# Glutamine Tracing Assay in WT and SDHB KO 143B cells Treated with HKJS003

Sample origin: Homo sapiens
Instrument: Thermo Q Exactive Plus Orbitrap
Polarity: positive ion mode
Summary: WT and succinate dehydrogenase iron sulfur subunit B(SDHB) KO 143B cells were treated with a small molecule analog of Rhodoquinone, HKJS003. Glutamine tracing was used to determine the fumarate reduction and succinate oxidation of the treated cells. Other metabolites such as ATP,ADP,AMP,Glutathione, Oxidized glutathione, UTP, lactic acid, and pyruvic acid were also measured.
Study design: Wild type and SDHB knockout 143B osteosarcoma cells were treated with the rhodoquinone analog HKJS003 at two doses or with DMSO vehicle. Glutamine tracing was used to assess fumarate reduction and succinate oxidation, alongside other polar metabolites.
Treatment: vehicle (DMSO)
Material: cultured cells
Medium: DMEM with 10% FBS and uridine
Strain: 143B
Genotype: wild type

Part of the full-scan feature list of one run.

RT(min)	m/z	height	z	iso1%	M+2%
8.85	155.129	4.2e5	-	-	-
8.85	339.108	2.7e5	-	-	-
8.85	467.065	2.4e5	-	-	-
8.85	345.106	1.3e5	-	-	-
8.85	183.078	1.2e5	-	-	-
8.85	124.112	9.8e4	-	-	-
8.87	378.124	4.0e5	2	67	-
8.87	140.011	3.6e5	-	-	-
8.87	405.095	2.0e5	-	-	-
8.87	156.042	1.7e5	-	-	-
8.87	283.999	1.6e5	-	-	-
8.87	128.082	1.1e5	-	-	-
8.87	97.991	1.0e5	-	-	-
8.87	136.112	9.7e4	-	-	-
8.87	97.108	9.2e4	-	-	-
8.90	184.095	3.2e5	-	-	-
8.90	733.271	2.7e5	-	-	-
8.90	480.653	2.0e5	-	-	-
8.90	91.784	1.9e5	-	-	-
8.90	124.041	1.4e5	-	-	-
8.90	123.081	1.4e5	-	-	-
8.90	489.047	1.2e5	-	-	-
8.92	592.162	2.5e5	-	-	-
8.92	304.065	1.2e5	-	-	-
8.92	71.073	1.2e5	-	-	-
8.92	108.058	1.1e5	-	-	-
8.94	184.108	3.9e5	-	-	-
8.94	184.153	3.7e5	-	-	-
8.94	578.228	3.2e5	-	-	-
8.94	138.058	2.3e5	-	-	-
8.94	304.187	2.3e5	-	-	-
8.94	135.042	2.0e5	-	-	-
8.94	336.140	1.9e5	-	-	-
8.94	134.045	1.7e5	-	-	-
8.94	184.102	1.7e5	-	-	-
8.97	184.048	3.5e5	-	-	-
8.97	286.591	2.5e5	-	-	-
8.97	265.080	2.5e5	-	-	-
8.97	449.088	2.2e5	-	-	-
8.97	297.589	1.9e5	-	-	-
